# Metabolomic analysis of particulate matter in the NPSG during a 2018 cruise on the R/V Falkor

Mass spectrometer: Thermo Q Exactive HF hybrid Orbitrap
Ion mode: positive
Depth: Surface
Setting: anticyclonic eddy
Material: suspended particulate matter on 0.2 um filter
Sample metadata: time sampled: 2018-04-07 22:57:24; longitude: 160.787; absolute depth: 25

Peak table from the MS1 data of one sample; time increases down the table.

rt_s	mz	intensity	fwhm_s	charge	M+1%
339	380.228	2.6e5	430	1	25
339	378.212	2.3e5	284	-	-
339	233.915	2.2e5	227	-	-
339	392.228	2.1e5	436	-	-
339	111.044	1.9e5	443	-	-
339	223.133	1.3e5	338	-	-
339	269.175	1.1e5	297	-	-
339	306.155	9.6e4	352	-	-
339	357.191	8.0e4	272	-	-
339	376.197	7.8e4	201	-	-
339	161.133	7.6e4	30	-	-
339	310.186	7.5e4	208	-	-
339	207.138	7.2e4	91	-	-
339	355.174	7.1e4	24	-	-
339	289.165	6.8e4	170	-	-
339	315.143	6.8e4	137	-	-
339	203.092	6.7e4	138	-	-
339	214.108	5.9e4	18	-	-
340	125.060	2.8e5	444	-	-
340	118.123	2.5e5	18	-	-
340	322.186	2.5e5	308	-	-
340	234.134	2.3e5	351	-	-
340	225.112	1.9e5	336	-	-
340	215.164	1.5e5	266	-	-
340	87.094	1.5e5	21	-	-
340	95.050	1.4e5	360	-	-
340	86.097	1.3e5	26	-	-
340	366.212	1.1e5	122	-	-
340	161.096	9.3e4	347	-	-
340	163.075	9.1e4	435	-	-
340	410.239	8.4e4	284	-	-
340	283.283	8.1e4	294	-	-
340	185.154	7.7e4	414	-	-
340	207.102	7.5e4	283	-	-
341	197.117	2.4e5	454	-	-
341	213.149	1.5e5	314	-	-
341	283.154	1.4e5	342	-	-
341	237.148	1.3e5	260	-	-
341	129.091	1.2e5	334	-	-
341	352.197	1.2e5	304	-	-
341	343.174	1.1e5	252	-	-
341	251.164	8.6e4	262	-	-
341	179.143	8.2e4	446	-	-
341	448.254	7.7e4	17	-	-
341	239.090	6.4e4	29	-	-
341	268.154	6.4e4	14	-	-
341	287.185	5.2e4	8	-	-
342	171.102	3.6e5	453	-	-
342	274.165	1.9e5	398	-	-
342	123.103	1.8e5	19	-	-
342	213.112	1.7e5	347	-	-
342	320.171	1.3e5	161	-	-
342	311.185	1.1e5	249	-	-
342	316.176	1.1e5	209	-	-
342	390.212	8.0e4	162	-	-
342	242.150	7.4e4	14	-	-
342	232.118	7.2e4	64	-	-
342	149.060	6.9e4	9	-	-
342	244.191	6.4e4	5	-	-
342	96.089	6.0e4	60	-	-
342	424.254	5.8e4	7	-	-
343	253.143	1.6e5	438	-	-
343	408.223	1.1e5	208	-	-
343	391.284	1.1e5	93	-	-
343	163.112	9.4e4	426	-	-
343	438.270	9.0e4	68	-	-
343	175.112	7.4e4	419	-	-
343	434.239	7.3e4	77	-	-
343	329.196	7.2e4	46	-	-
343	313.126	6.9e4	225	-	-
343	396.223	6.5e4	23	-	-
343	278.211	6.0e4	12	-	-
343	227.335	5.7e4	8	-	-
343	462.270	5.4e4	10	-	-
344	318.191	3.6e5	430	-	-
344	119.084	3.2e5	19	-	-
344	276.196	2.5e5	354	-	-
344	167.071	1.7e5	426	-	-
344	209.117	1.6e5	363	-	-
344	257.138	1.6e5	335	-	-
344	110.060	1.3e5	445	-	-
344	315.180	9.3e4	198	-	-
344	360.201	8.7e4	297	-	-
344	154.123	8.4e4	419	-	-
344	422.239	8.0e4	214	-	-
344	404.228	7.9e4	80	-	-
344	113.096	7.5e4	293	-	-
344	232.191	6.8e4	41	-	-
344	336.326	6.6e4	152	-	-
344	385.221	6.5e4	29	-	-
344	432.259	6.4e4	103	-	-
344	173.117	6.2e4	8	-	-
344	290.160	3.4e5	336	-	-
344	276.144	2.4e5	336	-	-
344	140.068	2.2e5	16	-	-
344	109.076	2.2e5	6	-	-
344	241.144	2.0e5	438	-	-
344	329.157	1.9e5	254	-	-
344	269.137	1.8e5	394	-	-
344	411.989	1.8e5	6	-	-
344	126.104	1.7e5	10	-	-
344	311.147	1.7e5	28	-	-
344	239.128	1.7e5	421	-	-
344	325.163	1.6e5	16	-	-
344	255.122	1.6e5	455	-	-
344	341.158	1.6e5	100	-	-
344	267.159	1.5e5	288	-	-
344	103.087	1.4e5	6	-	-
344	81.045	1.4e5	525	-	-
344	111.056	1.4e5	486	-	-
344	313.163	1.3e5	268	-	-
344	285.170	1.3e5	330	-	-
344	297.131	1.3e5	39	-	-
344	123.092	1.3e5	498	-	-
344	299.148	1.3e5	106	-	-
344	327.179	1.3e5	116	-	-
344	122.071	1.3e5	9	-	-
344	149.096	1.3e5	443	-	-
344	369.189	1.3e5	32	-	-
344	210.160	1.2e5	270	-	-
344	274.274	1.1e5	133	-	-
344	98.069	1.0e5	406	-	-
344	297.169	1.0e5	271	-	-
344	251.127	1.0e5	256	-	-
344	225.123	1.0e5	251	-	-
344	139.087	9.7e4	64	-	-
344	147.117	9.4e4	307	-	-
344	152.082	9.4e4	16	-	-
344	367.173	9.3e4	4	-	-
344	221.117	9.2e4	156	-	-
344	399.200	9.2e4	252	-	-
344	117.756	8.7e4	19	-	-
344	153.102	8.5e4	166	-	-
344	118.418	7.9e4	20	-	-
344	265.143	7.3e4	30	-	-
344	237.112	7.0e4	213	-	-
344	273.170	7.0e4	15	-	-
344	281.175	6.7e4	32	-	-
344	402.249	6.4e4	38	-	-
344	183.113	6.2e4	71	-	-
344	240.123	5.9e4	15	-	-
344	374.254	5.8e4	8	-	-
344	339.142	5.7e4	7	-	-
345	197.154	1.1e5	356	-	-
345	310.311	7.9e4	15	-	-
345	127.112	7.9e4	264	-	-
345	331.175	7.1e4	159	-	-
345	159.117	7.1e4	20	-	-
345	366.249	6.1e4	34	-	-
346	176.139	1.1e5	20	-	-
347	264.181	8.9e4	196	-	-
347	222.149	8.4e4	50	-	-
347	337.205	7.8e4	293	-	-
347	387.200	7.6e4	85	-	-
347	167.143	7.5e4	435	-	-
348	278.160	3.6e5	347	-	-
348	127.075	3.0e5	72	-	-
348	123.117	2.4e5	402	-	-
348	235.913	1.9e5	227	-	-
348	181.170	1.9e5	398	-	-
348	301.165	1.4e5	317	-	-
348	169.122	1.2e5	419	-	-
348	341.196	1.2e5	251	-	-
348	364.197	1.2e5	251	-	-
348	280.264	1.1e5	234	-	-
348	183.138	1.0e5	143	-	-
348	287.148	9.4e4	297	-	-
348	225.149	9.3e4	397	-	-
348	294.155	7.4e4	362	-	-
348	292.212	7.3e4	96	-	-
348	149.133	7.2e4	291	-	-
348	388.233	6.7e4	32	-	-
348	422.275	6.6e4	259	-	-
348	243.159	6.3e4	17	-	-
348	101.080	6.2e4	42	-	-
348	274.129	5.6e4	7	-	-
348	401.216	5.4e4	7	-	-
348	140.079	5.3e4	7	-	-
348	141.054	5.2e4	16	-	-
348	381.230	5.0e4	12	-	-
348	149.117	4.7e4	8	-	-
349	248.149	3.2e5	458	-	-
349	179.107	3.0e5	456	-	-
349	119.086	1.9e5	169	-	-
349	105.070	1.8e5	413	-	-
349	302.160	1.1e5	294	-	-
349	301.126	9.1e4	249	-	-
349	318.155	9.1e4	149	-	-
349	226.108	8.4e4	270	-	-
349	258.170	6.3e4	13	-	-
349	172.133	6.1e4	75	-	-
349	110.105	5.3e4	13	-	-
350	130.050	1.2e5	49	-	-
350	350.181	1.1e5	154	-	-
350	199.133	8.9e4	395	-	-
350	89.108	7.3e4	17	-	-
350	244.118	6.1e4	17	-	-
351	258.134	1.1e5	440	-	-
351	228.131	8.2e4	233	-	-
351	223.096	6.1e4	6	-	-
352	155.054	2.0e5	15	-	-
352	243.123	2.0e5	348	-	-
352	229.144	1.9e5	342	-	-
352	299.185	6.8e4	74	-	-
352	115.123	5.4e4	42	-	-
353	215.128	2.2e5	440	-	-
353	250.129	1.2e5	323	-	-
353	137.046	8.2e4	24	-	-
353	275.149	7.4e4	149	-	-
353	227.091	7.0e4	54	-	-
353	300.181	6.2e4	26	-	-
353	244.191	5.9e4	22	-	-
353	83.086	5.6e4	6	-	-
353	278.196	5.3e4	11	-	-
353	142.123	5.2e4	11	-	-
353	84.045	5.0e4	9	-	-
353	313.143	4.6e4	7	-	-
354	324.202	2.1e5	281	-	-
354	382.244	1.1e5	304	-	-
354	368.228	7.4e4	223	-	-
354	317.159	6.3e4	55	-	-
354	157.170	5.9e4	6	-	-
354	167.154	5.2e4	8	-	-
355	235.133	5.3e4	8	-	-
355	159.117	5.2e4	21	-	-
355	99.081	1.8e5	462	-	-
355	113.096	6.8e4	142	-	-
355	147.081	6.2e4	12	-	-
356	164.057	9.3e4	25	-	-
356	402.249	6.6e4	14	-	-
356	137.133	5.5e4	17	-	-
356	113.071	4.4e4	6	-	-
357	107.072	6.3e4	14	-	-
357	240.123	4.5e4	9	-	-
358	173.117	5.4e4	8	-	-
361	251.985	5.9e4	17	-	-
361	257.101	5.3e4	11	-	-
361	339.179	5.2e4	22	-	-
361	292.212	5.0e4	6	-	-
362	195.138	2.4e5	454	-	-
362	136.051	2.1e5	24	-	-
362	141.031	1.6e5	49	-	-
362	222.134	8.9e4	30	-	-
362	143.070	7.9e4	341	-	-
362	259.118	7.3e4	155	-	-
362	140.079	6.4e4	8	-	-
362	336.326	5.9e4	36	-	-
362	214.108	5.8e4	27	-	-
362	96.089	5.8e4	91	-	-
362	90.056	5.1e4	12	-	-
362	149.060	5.0e4	14	-	-
362	354.212	4.5e4	7	-	-
362	322.222	4.4e4	7	-	-
363	196.097	8.3e4	381	-	-
363	188.092	4.6e4	11	-	-
364	319.195	5.1e4	18	-	-
365	315.301	5.4e4	7	-	-
366	139.143	2.2e5	23	-	-
366	93.138	8.5e4	20	-	-
366	136.076	6.1e4	38	-	-
366	239.089	6.0e4	28	-	-
366	381.231	4.9e4	10	-	-
367	243.159	6.6e4	29	-	-
367	108.081	6.2e4	104	-	-
367	138.137	5.8e4	14	-	-
367	117.103	4.7e4	5	-	-
370	173.117	5.8e4	18	-	-
370	152.082	5.6e4	53	-	-
370	219.989	5.4e4	10	-	-
370	355.174	4.9e4	7	-	-
371	176.092	1.5e5	27	-	-
371	205.090	4.8e4	6	-	-
371	221.154	4.6e4	15	-	-
371	142.086	4.3e4	5	-	-
372	172.097	9.3e4	395	-	-
372	208.116	5.6e4	13	-	-
372	140.107	5.2e4	4	-	-
373	347.145	2.8e5	23	-	-
373	184.105	6.9e4	69	-	-
373	149.117	5.5e4	28	-	-
373	240.123	5.4e4	42	-	-
373	292.212	5.3e4	24	-	-
373	87.056	4.7e4	12	-	-
373	354.212	4.5e4	8	-	-
374	106.066	6.7e4	112	-	-
374	110.105	4.9e4	20	-	-
374	281.175	4.0e4	7	-	-
375	387.200	5.2e4	8	-	-
375	101.108	4.2e4	13	-	-
377	191.089	5.0e4	13	-	-
378	303.155	1.2e5	20	-	-
378	411.989	5.2e4	10	-	-
378	300.181	4.9e4	6	-	-
378	119.069	4.8e4	31	-	-
378	432.259	4.8e4	13	-	-
378	315.301	4.6e4	11	-	-
378	128.107	4.4e4	9	-	-
378	200.128	5.7e4	29	-	-
378	122.071	5.1e4	19	-	-
378	111.067	4.7e4	13	-	-
378	338.181	4.5e4	14	-	-
379	404.228	5.4e4	16	-	-
379	96.958	5.0e4	18	-	-
380	176.128	1.1e5	19	-	-
380	396.223	5.5e4	22	-	-
380	223.097	5.5e4	4	-	-
380	243.207	4.2e4	6	-	-
381	90.056	4.6e4	7	-	-
381	83.086	4.5e4	19	-	-
381	140.079	4.1e4	13	-	-
382	71.050	4.8e4	55	-	-
383	142.123	4.7e4	10	-	-
384	225.079	1.1e5	17	-	-
384	107.050	4.7e4	6	-	-
384	434.239	4.7e4	8	-	-
385	149.060	6.0e4	16	-	-
385	260.186	5.9e4	21	-	-
385	147.984	5.1e4	28	-	-
385	159.117	4.8e4	16	-	-
385	137.133	4.8e4	11	-	-
385	157.170	4.7e4	15	-	-
385	101.026	4.6e4	7	-	-
385	388.233	4.3e4	9	-	-
386	244.191	5.3e4	16	-	-
387	268.155	5.8e4	20	-	-
387	201.025	5.6e4	6	-	-
387	223.097	5.4e4	4	-	-
387	117.103	4.6e4	10	-	-
387	281.138	4.5e4	8	-	-
387	84.045	4.2e4	7	-	-
388	186.113	2.9e5	27	-	-
388	89.108	6.1e4	46	-	-
388	344.207	4.4e4	6	-	-
389	112.051	1.6e5	27	-	-
389	214.108	5.5e4	8	-	-
389	299.185	5.4e4	17	-	-
390	88.040	5.5e4	28	-	-
390	143.107	5.3e4	29	-	-
390	271.190	4.7e4	16	-	-
391	121.973	5.3e4	68	-	-
391	147.080	5.1e4	31	-	-
394	161.133	4.8e4	20	-	-
395	211.097	8.7e4	174	-	-
395	87.056	5.2e4	13	-	-
395	222.149	5.0e4	13	-	-
396	127.076	2.7e5	27	-	-
396	158.081	2.4e5	26	-	-
396	146.154	1.9e5	16	-	-
396	102.128	6.0e4	33	-	-
396	411.989	5.1e4	19	-	-
396	221.154	4.8e4	18	-	-
396	313.126	4.6e4	5	-	-
397	190.108	2.3e5	137	-	-
397	292.139	8.6e4	381	-	-
397	216.123	7.8e4	121	-	-
397	93.041	6.2e4	18	-	-
397	244.118	5.7e4	65	-	-
397	297.050	5.5e4	16	-	-
397	83.086	5.2e4	14	-	-
397	137.133	5.2e4	11	-	-
397	388.233	4.5e4	5	-	-
397	274.129	4.4e4	16	-	-
398	285.144	1.5e5	19	-	-
398	172.133	6.1e4	13	-	-
398	329.196	5.3e4	16	-	-
398	122.547	4.8e4	6	-	-
398	434.275	4.7e4	5	-	-
399	190.013	2.4e5	18	-	-
399	153.055	2.1e5	150	-	-
399	140.054	8.2e4	38	-	-
399	121.040	7.2e4	15	-	-
399	251.985	5.5e4	10	-	-
399	140.107	5.1e4	46	-	-
399	216.107	8.2e4	15	-	-
399	279.159	5.1e4	12	-	-
399	188.092	5.0e4	31	-	-
400	193.010	1.7e5	19	-	-
400	328.086	8.8e4	13	-	-
400	198.113	6.3e4	83	-	-
401	138.028	8.1e4	25	-	-
401	325.201	7.4e4	57	-	-
401	156.051	6.5e4	9	-	-
401	273.170	6.0e4	30	-	-
401	376.197	5.9e4	12	-	-
402	94.546	2.7e5	179	-	-
402	325.088	7.2e4	9	-	-
402	135.030	7.1e4	12	-	-
402	149.117	5.3e4	22	-	-
405	297.050	5.1e4	6	-	-
405	147.984	5.0e4	11	-	-
405	115.123	4.5e4	8	-	-
406	103.956	8.6e4	241	-	-
406	154.050	6.1e4	16	-	-
406	88.040	5.8e4	6	-	-
406	101.108	5.4e4	8	-	-
408	146.118	3.3e5	17	-	-
409	373.094	7.8e4	81	-	-
409	289.165	5.4e4	9	-	-
409	149.060	4.9e4	21	-	-
409	227.091	4.8e4	5	-	-
